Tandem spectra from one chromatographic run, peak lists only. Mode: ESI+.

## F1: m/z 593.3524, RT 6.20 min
```text
* [96.084, 25]
* [120.084, 44]
* [121.092, 29]
* [124.080, 205]
* [136.080, 47]
* [138.096, 68]
* [164.076, 47]
* [180.108, 999]
* [285.168, 30]
* [303.180, 493]
* [343.175, 63]
* [344.183, 77]
* [468.264, 73]
* [593.351, 40]
```

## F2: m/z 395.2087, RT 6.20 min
```text
* [79.057, 83]
* [107.052, 605]
* [134.064, 56]
* [152.075, 81]
* [174.097, 56]
* [198.098, 62]
* [201.144, 65]
* [212.114, 51]
* [213.109, 46]
* [229.141, 674]
* [271.127, 40]
* [271.153, 78]
* [273.132, 76]
* [288.155, 141]
* [289.163, 999]
* [301.070, 58]
* [359.228, 45]
* [395.207, 940]
```

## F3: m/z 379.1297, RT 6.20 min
```text
* [79.057, 22]
* [107.052, 238]
* [121.069, 22]
* [123.012, 25]
* [141.023, 40]
* [147.049, 80]
* [153.023, 135]
* [165.023, 999]
* [183.035, 264]
* [191.040, 24]
* [273.084, 282]
* [285.084, 676]
* [379.128, 30]
```

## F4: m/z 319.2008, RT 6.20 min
```text
* [55.056, 62]
* [93.073, 82]
* [97.104, 45]
* [107.089, 69]
* [109.105, 77]
* [121.105, 52]
* [125.100, 60]
* [137.100, 124]
* [149.101, 152]
* [165.096, 999]
* [177.097, 117]
* [189.097, 112]
* [191.112, 55]
* [203.113, 320]
* [205.129, 49]
* [283.178, 201]
* [301.189, 355]
* [319.200, 162]
```

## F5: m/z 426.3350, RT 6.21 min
```text
* [81.072, 77]
* [93.073, 83]
* [95.089, 93]
* [105.073, 122]
* [107.089, 134]
* [119.089, 125]
* [133.105, 109]
* [145.106, 120]
* [147.121, 117]
* [159.122, 136]
* [161.138, 69]
* [185.138, 67]
* [199.155, 71]
* [213.170, 109]
* [245.161, 59]
* [337.263, 67]
* [355.274, 999]
* [373.285, 741]
```

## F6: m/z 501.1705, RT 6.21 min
```text
* [79.057, 46]
* [81.036, 42]
* [95.052, 40]
* [107.053, 999]
* [109.032, 96]
* [123.048, 44]
* [151.044, 95]
* [165.023, 142]
* [177.024, 213]
* [191.040, 39]
* [195.035, 182]
* [255.073, 48]
* [259.068, 44]
* [271.068, 81]
* [301.080, 87]
* [313.080, 171]
* [395.125, 274]
* [407.125, 442]
```

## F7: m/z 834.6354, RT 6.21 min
```text
* [81.072, 66]
* [93.073, 64]
* [95.088, 77]
* [105.073, 72]
* [107.089, 104]
* [119.089, 90]
* [133.105, 100]
* [145.106, 96]
* [147.121, 82]
* [159.122, 108]
* [161.138, 67]
* [199.155, 64]
* [213.170, 112]
* [337.263, 63]
* [355.274, 999]
* [373.285, 831]
* [391.296, 78]
* [426.334, 269]
```

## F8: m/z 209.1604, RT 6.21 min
```text
* [55.056, 19]
* [57.072, 198]
* [68.999, 21]
* [69.072, 31]
* [80.086, 16]
* [83.088, 17]
* [107.089, 31]
* [111.084, 22]
* [117.963, 17]
* [125.064, 20]
* [125.100, 57]
* [149.100, 17]
* [153.096, 118]
* [191.943, 19]
* [209.160, 999]
```

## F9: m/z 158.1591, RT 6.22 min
```text
* [55.936, 45]
* [56.051, 37]
* [57.072, 166]
* [67.057, 17]
* [69.072, 23]
* [86.099, 46]
* [91.950, 21]
* [102.095, 441]
* [112.115, 90]
* [121.009, 20]
* [128.955, 21]
* [158.159, 999]
```

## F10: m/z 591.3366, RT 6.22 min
```text
* [67.057, 25]
* [81.072, 35]
* [107.089, 24]
* [133.105, 24]
* [136.080, 182]
* [164.076, 142]
* [180.107, 90]
* [211.129, 79]
* [225.145, 74]
* [269.136, 35]
* [283.153, 35]
* [299.148, 49]
* [299.182, 23]
* [343.176, 999]
* [463.718, 23]
* [466.247, 78]
* [467.256, 48]
* [591.335, 484]
```

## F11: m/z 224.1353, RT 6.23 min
```text
* [58.067, 103]
* [60.083, 99]
* [72.939, 28]
* [77.041, 32]
* [79.057, 220]
* [91.057, 151]
* [93.073, 627]
* [95.052, 45]
* [105.048, 27]
* [113.967, 144]
* [119.053, 78]
* [121.069, 223]
* [141.963, 64]
* [155.979, 44]
* [159.975, 84]
* [165.060, 441]
* [200.979, 33]
* [224.135, 999]
```

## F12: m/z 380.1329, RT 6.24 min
```text
* [107.052, 378]
* [108.056, 72]
* [119.053, 36]
* [121.068, 37]
* [123.011, 31]
* [147.049, 87]
* [153.023, 137]
* [154.027, 49]
* [165.023, 999]
* [166.027, 454]
* [183.034, 328]
* [184.038, 120]
* [191.039, 32]
* [273.084, 206]
* [274.088, 247]
* [285.084, 464]
* [286.088, 572]
* [349.743, 27]
```

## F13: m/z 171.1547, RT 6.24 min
```text
* [55.056, 201]
* [72.047, 834]
* [83.088, 303]
* [84.926, 29]
* [89.074, 700]
* [93.073, 40]
* [100.115, 46]
* [111.084, 60]
* [112.994, 30]
* [171.154, 999]
```

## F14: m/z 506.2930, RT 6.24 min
```text
* [69.072, 91]
* [81.072, 195]
* [93.073, 145]
* [95.089, 226]
* [105.073, 152]
* [107.089, 196]
* [109.105, 98]
* [119.089, 152]
* [121.105, 133]
* [131.090, 137]
* [133.105, 133]
* [145.106, 111]
* [157.106, 106]
* [159.122, 118]
* [199.154, 111]
* [213.171, 125]
* [355.274, 999]
* [373.285, 900]
```

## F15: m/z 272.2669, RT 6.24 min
```text
* [55.056, 123]
* [56.052, 140]
* [57.072, 72]
* [67.056, 121]
* [69.072, 154]
* [79.057, 61]
* [81.072, 98]
* [82.068, 36]
* [83.088, 55]
* [86.063, 30]
* [93.073, 52]
* [95.089, 101]
* [97.104, 33]
* [109.105, 39]
* [111.047, 36]
* [224.244, 123]
* [236.245, 54]
* [254.256, 999]
```

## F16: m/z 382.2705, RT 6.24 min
```text
* [79.056, 48]
* [107.052, 999]
* [108.056, 438]
* [139.044, 177]
* [140.047, 104]
* [160.955, 32]
* [163.044, 133]
* [164.048, 101]
* [165.096, 210]
* [181.055, 343]
* [182.059, 229]
* [203.113, 70]
* [275.097, 55]
* [276.104, 141]
* [287.100, 143]
* [288.104, 555]
* [301.190, 115]
* [319.200, 297]
```

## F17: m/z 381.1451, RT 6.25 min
```text
* [79.056, 23]
* [107.052, 999]
* [139.043, 223]
* [163.044, 179]
* [165.023, 26]
* [169.055, 40]
* [181.055, 354]
* [193.055, 47]
* [233.088, 23]
* [275.099, 174]
* [287.100, 510]
```

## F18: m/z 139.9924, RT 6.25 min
```text
* [57.937, 295]
* [58.067, 222]
* [69.072, 65]
* [86.012, 56]
* [116.976, 999]
```

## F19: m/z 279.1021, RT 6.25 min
```text
* [57.072, 33]
* [67.056, 21]
* [68.077, 15]
* [81.072, 50]
* [83.088, 17]
* [93.073, 25]
* [95.052, 20]
* [95.089, 29]
* [109.105, 27]
* [121.033, 23]
* [149.028, 425]
* [173.057, 40]
* [201.053, 331]
* [219.064, 393]
* [230.015, 21]
* [258.849, 19]
* [279.102, 999]
```

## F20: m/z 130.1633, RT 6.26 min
```text
* [57.072, 62]
* [74.026, 85]
* [74.099, 97]
* [75.000, 15]
* [78.001, 56]
* [84.083, 41]
* [85.067, 14]
* [87.007, 206]
* [88.115, 506]
* [113.967, 37]
* [130.163, 999]
```

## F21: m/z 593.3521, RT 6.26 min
```text
* [96.084, 24]
* [120.085, 35]
* [121.092, 26]
* [124.080, 180]
* [136.080, 39]
* [138.096, 48]
* [164.076, 46]
* [180.107, 999]
* [285.169, 56]
* [303.180, 584]
* [343.175, 114]
* [344.183, 184]
* [468.263, 86]
* [593.351, 144]
```

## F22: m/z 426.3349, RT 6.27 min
```text
* [81.072, 69]
* [93.073, 68]
* [95.089, 70]
* [105.073, 98]
* [107.089, 67]
* [119.089, 107]
* [133.105, 76]
* [145.106, 110]
* [147.122, 82]
* [157.106, 47]
* [159.122, 98]
* [199.154, 75]
* [213.170, 103]
* [227.186, 50]
* [239.186, 55]
* [337.263, 67]
* [355.274, 999]
* [373.285, 490]
```

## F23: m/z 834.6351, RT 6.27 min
```text
* [95.088, 58]
* [105.073, 78]
* [107.089, 49]
* [109.105, 44]
* [119.089, 58]
* [133.105, 73]
* [145.106, 95]
* [147.122, 77]
* [159.121, 66]
* [171.122, 51]
* [187.155, 45]
* [209.138, 50]
* [213.171, 101]
* [245.161, 56]
* [355.274, 999]
* [373.285, 707]
* [391.296, 65]
* [426.335, 339]
```

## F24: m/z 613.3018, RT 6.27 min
```text
* [95.088, 103]
* [105.073, 116]
* [107.089, 105]
* [119.089, 105]
* [126.026, 699]
* [157.106, 119]
* [159.122, 103]
* [199.154, 138]
* [208.071, 124]
* [209.139, 257]
* [213.170, 107]
* [227.150, 151]
* [319.253, 155]
* [337.263, 354]
* [462.281, 999]
* [480.292, 567]
* [498.303, 519]
* [516.314, 179]
```

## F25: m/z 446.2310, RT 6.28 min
```text
* [57.035, 76]
* [61.031, 93]
* [67.057, 82]
* [69.036, 362]
* [83.052, 89]
* [85.031, 90]
* [91.057, 78]
* [93.073, 84]
* [105.073, 66]
* [107.089, 169]
* [111.047, 60]
* [119.089, 999]
* [129.059, 97]
* [133.069, 276]
* [135.085, 113]
* [147.070, 284]
* [149.064, 86]
* [151.080, 62]
```

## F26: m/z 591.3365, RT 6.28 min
```text
* [50.022, 40]
* [59.039, 51]
* [68.924, 50]
* [71.051, 44]
* [81.072, 70]
* [83.052, 71]
* [93.073, 69]
* [95.088, 69]
* [106.977, 55]
* [119.089, 58]
* [136.080, 194]
* [164.076, 124]
* [299.148, 124]
* [343.175, 999]
* [466.248, 142]
* [515.528, 62]
* [591.337, 721]
```

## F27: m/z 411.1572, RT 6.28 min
```text
* [75.029, 44]
* [79.057, 42]
* [81.072, 53]
* [107.053, 256]
* [123.048, 999]
* [137.064, 77]
* [141.059, 246]
* [147.049, 47]
* [153.059, 684]
* [165.060, 168]
* [177.060, 160]
* [177.096, 56]
* [179.040, 50]
* [183.071, 79]
* [195.071, 233]
* [299.101, 90]
* [305.112, 277]
* [317.112, 328]
```

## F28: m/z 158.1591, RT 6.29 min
```text
* [55.936, 80]
* [56.051, 90]
* [57.072, 245]
* [72.939, 73]
* [86.099, 111]
* [102.058, 57]
* [102.095, 406]
* [112.116, 254]
* [128.955, 42]
* [158.159, 999]
```

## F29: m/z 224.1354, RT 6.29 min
```text
* [56.944, 40]
* [58.067, 176]
* [60.083, 90]
* [72.939, 45]
* [79.057, 227]
* [91.057, 194]
* [93.073, 714]
* [95.052, 48]
* [97.972, 49]
* [113.967, 156]
* [119.053, 103]
* [121.069, 209]
* [141.963, 97]
* [155.980, 46]
* [159.974, 88]
* [165.060, 416]
* [200.979, 39]
* [224.135, 999]
```

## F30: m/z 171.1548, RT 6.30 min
```text
* [55.056, 220]
* [67.024, 32]
* [72.047, 978]
* [73.954, 27]
* [80.935, 27]
* [83.088, 299]
* [89.074, 898]
* [93.073, 31]
* [137.111, 32]
* [171.155, 999]
```

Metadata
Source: Mus musculus
Acquired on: Q Exactive
Study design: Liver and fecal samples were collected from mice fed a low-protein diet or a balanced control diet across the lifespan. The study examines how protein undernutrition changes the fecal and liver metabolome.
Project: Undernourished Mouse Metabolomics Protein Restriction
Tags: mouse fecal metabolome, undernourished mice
